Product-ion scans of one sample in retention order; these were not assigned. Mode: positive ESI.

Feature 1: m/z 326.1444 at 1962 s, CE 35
104.8566 23
126.9130 11
213.1338 10
230.9763 162
235.1806 15
249.0830 97
253.1583 12
266.0748 22
268.0930 61
269.1500 274
270.2876 28
272.9805 146
289.2608 12
290.8843 999
307.1796 80
308.2075 34

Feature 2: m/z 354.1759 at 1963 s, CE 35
115.0690 101
141.0283 280
141.8632 123
223.1878 212
249.8615 68
268.2199 114
285.2357 116
287.7555 335
307.8699 90
308.6888 112
313.3055 934
318.2949 178
323.1281 156
329.8682 101
331.1753 711
336.2101 999
337.1645 246
345.0221 240

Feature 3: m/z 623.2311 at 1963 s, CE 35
184.0800 124
217.1747 146
235.1479 257
281.1621 796
282.7644 164
322.2659 123
329.0081 380
415.2596 999
461.2703 235
476.1824 144
486.0172 175
493.2037 619
524.4930 317
544.7943 205
561.5714 125
604.7181 619
605.4036 310
607.6288 246

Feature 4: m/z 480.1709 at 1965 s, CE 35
194.8370 105
295.8934 140
300.8839 112
320.8688 186
330.8315 224
332.2303 179
347.2277 999
364.3990 140
379.3139 195
380.1966 130
406.8943 118
436.3981 130
451.9888 108
461.2260 186
462.4532 845
463.2835 110
470.7299 371
471.4879 966

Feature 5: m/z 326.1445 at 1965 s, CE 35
104.9253 27
126.9283 12
230.9560 171
235.2015 10
248.1990 16
248.9296 100
266.0038 16
268.1380 51
269.1833 210
270.2632 24
273.0067 134
289.2518 10
290.8711 999
307.1399 77
308.1261 22

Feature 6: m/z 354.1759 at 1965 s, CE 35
141.0095 371
191.9902 172
204.8837 171
217.9922 211
245.0692 67
247.2522 87
252.1869 115
290.2930 114
308.1375 267
313.2209 456
318.0838 134
324.0667 220
330.8082 201
336.1246 999
344.8868 477

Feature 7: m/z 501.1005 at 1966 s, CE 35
231.9714 76
321.2079 157
322.9745 61
333.2592 400
352.1148 87
352.9840 123
368.7736 70
411.0978 134
415.3491 64
419.4164 70
424.9915 141
429.3239 131
435.8080 61
441.2792 163
447.3885 107
457.6901 145
483.2654 999
492.3307 189

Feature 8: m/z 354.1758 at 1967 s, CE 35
100.9837 93
140.9864 130
142.0245 260
183.8943 44
308.3745 44
313.0461 999
313.7166 84
326.3250 727
326.9869 74
330.0125 50
331.2065 502
336.3128 463
337.1285 81
345.0435 408
345.9975 93

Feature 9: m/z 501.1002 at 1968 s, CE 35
203.0547 64
325.1199 64
333.1218 524
335.0269 90
336.1624 58
365.2031 71
369.1783 90
383.3373 58
387.1404 52
411.1344 58
415.4185 58
440.9018 73
441.5261 90
457.3170 59
465.3394 58
469.3000 127
482.1987 343
483.3003 999

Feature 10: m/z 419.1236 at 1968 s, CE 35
167.1119 19
273.1982 20
287.1486 999
401.3197 38

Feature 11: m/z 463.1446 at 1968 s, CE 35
139.0357 117
197.0901 104
236.8582 104
253.1075 155
279.1993 257
283.2788 117
305.3439 157
325.1865 155
331.0968 117
333.3381 181
342.9134 168
384.3860 463
387.2579 143
398.1835 246
419.4823 615
434.4002 188
436.3428 104
445.2198 999

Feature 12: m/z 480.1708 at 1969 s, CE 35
302.1941 78
315.2154 66
333.2436 183
348.9756 109
351.2383 209
363.1055 70
377.4438 118
391.4323 87
401.0894 61
419.4409 192
421.8663 96
422.9818 61
435.4565 96
437.0951 360
445.0730 255
462.0511 304
463.2662 999
463.9155 79

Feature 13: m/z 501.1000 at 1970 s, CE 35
279.1008 158
315.2099 96
333.0845 125
335.2677 233
344.9390 90
371.0878 70
438.9821 69
446.4442 96
455.2593 212
457.3519 145
458.1801 97
459.4371 70
465.1115 151
469.8423 219
482.4099 513
483.3130 999
486.7350 127
491.3702 178

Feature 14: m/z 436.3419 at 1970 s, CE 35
228.9467 12
230.1198 27
260.8946 17
273.0375 11
274.2176 11
304.1689 15
319.3787 11
345.3184 22
363.1430 18
372.1649 17
382.1020 14
384.6515 21
387.1268 20
391.0919 999
400.3810 18
418.1157 164
421.3341 20
426.8684 13

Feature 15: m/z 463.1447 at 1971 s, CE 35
147.0473 129
155.0774 118
215.1095 282
269.1633 130
273.0851 143
287.1585 164
301.0911 362
331.1931 211
332.0669 164
363.1870 141
373.2090 281
389.1195 129
397.3413 212
407.0074 328
419.1722 164
445.0193 999
452.7766 211
453.8732 198

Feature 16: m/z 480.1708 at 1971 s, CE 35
254.9926 129
271.9869 96
273.2857 153
323.3328 128
331.2188 109
332.0253 108
333.2355 185
335.2589 129
351.2253 129
365.4195 173
377.3307 186
390.9046 122
415.3294 172
427.3974 97
437.2821 281
462.4859 494
463.3344 999
469.4829 222

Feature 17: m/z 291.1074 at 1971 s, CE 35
84.8671 47
106.8892 42
120.9056 43
126.9910 182
169.0625 184
187.0037 71
203.0808 85
205.2067 56
228.8820 64
230.1453 54
231.1016 410
245.1041 163
249.0474 93
263.0758 89
268.0782 43
273.1619 999
276.2103 101
282.0665 67

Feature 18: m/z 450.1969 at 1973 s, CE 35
145.0280 985
163.1216 156
181.0294 101
187.1907 91
205.0417 186
216.1867 132
217.1506 999
234.9645 791
247.1829 126
252.9056 442
264.7746 470
270.7811 364
294.9911 348
301.0351 526
414.3519 147
415.1082 102
432.1529 290
432.8759 176

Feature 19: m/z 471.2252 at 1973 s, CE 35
263.0883 999
281.2491 30
349.2347 60
355.2387 11
407.3930 11
425.2643 165
453.3475 18

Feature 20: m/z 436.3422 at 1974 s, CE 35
229.1420 26
286.1758 20
320.0836 26
346.8355 16
348.2764 15
349.9043 17
373.2236 18
374.0574 15
388.2588 29
391.1310 999
392.2352 14
394.7296 11
400.4394 16
407.3728 17
417.7444 38
423.9501 18
426.9347 20
427.9041 19

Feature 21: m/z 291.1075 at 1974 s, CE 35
105.1258 28
126.9576 109
145.1856 21
169.1171 64
187.0524 21
193.0677 21
204.1054 28
214.9973 19
231.0202 303
245.1870 68
247.1248 43
249.1770 49
250.0578 43
254.1991 24
263.0254 41
273.0400 999
276.1261 40
282.0807 62

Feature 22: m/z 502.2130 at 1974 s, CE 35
269.0811 155
275.1545 164
303.1027 107
305.1683 192
322.9965 164
324.8618 97
340.2320 366
377.9547 116
417.3679 116
439.3290 126
484.1530 999
484.8965 374

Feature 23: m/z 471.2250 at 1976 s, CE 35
263.1449 999
281.2073 25
349.1989 33
425.2570 160
453.2871 14

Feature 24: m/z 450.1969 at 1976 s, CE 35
145.0159 724
149.9380 51
162.8495 239
175.0707 83
199.0824 91
204.9306 268
217.1175 973
235.0012 999
240.9473 47
259.1393 159
265.2377 121
271.1026 120
295.1902 135
300.9072 404
333.8837 47
384.9881 134
432.1557 342
440.8852 94

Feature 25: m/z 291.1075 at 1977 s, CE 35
126.9673 96
168.0776 56
169.0271 162
205.0882 27
217.1043 27
227.0454 41
231.0676 236
245.1402 134
247.0743 23
249.1256 76
255.0707 51
262.0974 34
262.9984 107
266.2285 31
272.0830 52
273.1367 999
276.1316 77
282.2082 155

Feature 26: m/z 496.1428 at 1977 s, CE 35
144.9798 50
162.8942 323
281.0329 65
284.9381 71
302.8369 125
320.1787 406
320.9185 999
333.2264 46
339.1392 267
356.1749 260
365.3407 61
366.0225 68
372.1851 46
414.9779 48
420.2790 57
423.2796 68
477.2656 120
478.0995 152

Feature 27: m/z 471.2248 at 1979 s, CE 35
263.1244 999
281.2668 37
349.1981 37
425.3081 181
453.3063 17

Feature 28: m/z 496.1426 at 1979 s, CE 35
144.9485 118
159.1237 46
284.9411 58
309.2853 44
315.3480 72
320.0438 487
320.9095 999
334.1998 166
339.0062 384
348.3265 40
356.0608 274
362.1340 28
390.8976 28
432.7968 42
449.9348 58
477.3422 28
478.2491 110
487.2456 26

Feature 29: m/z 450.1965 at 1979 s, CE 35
145.0187 999
162.9922 180
166.8304 72
187.2316 209
204.9269 243
217.0715 719
234.9845 595
246.9905 95
258.8802 361
265.1475 437
269.9714 100
295.1075 82
301.2241 186
320.0394 128
397.0715 82
400.0805 82
432.3086 380
440.7153 174

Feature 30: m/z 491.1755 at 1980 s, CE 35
206.9661 129
229.1869 242
243.0912 175
301.1003 77
315.0893 119
328.9938 77
343.2620 71
351.7734 54
360.2204 91
361.0390 129
385.3506 84
411.3642 445
415.1162 132
435.2205 92
445.2266 503
446.1986 69
455.3846 106
473.0737 999

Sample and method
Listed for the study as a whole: Petroselinum crispum, blank sample
MS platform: LTQ-FT (Thermo Fisher Scientific)
Sample: treatment: cultivation shelf grown, 15N labeled; cultivar: Paramount; tissue: root
Title: LC-MS analysis of parsley
Accession: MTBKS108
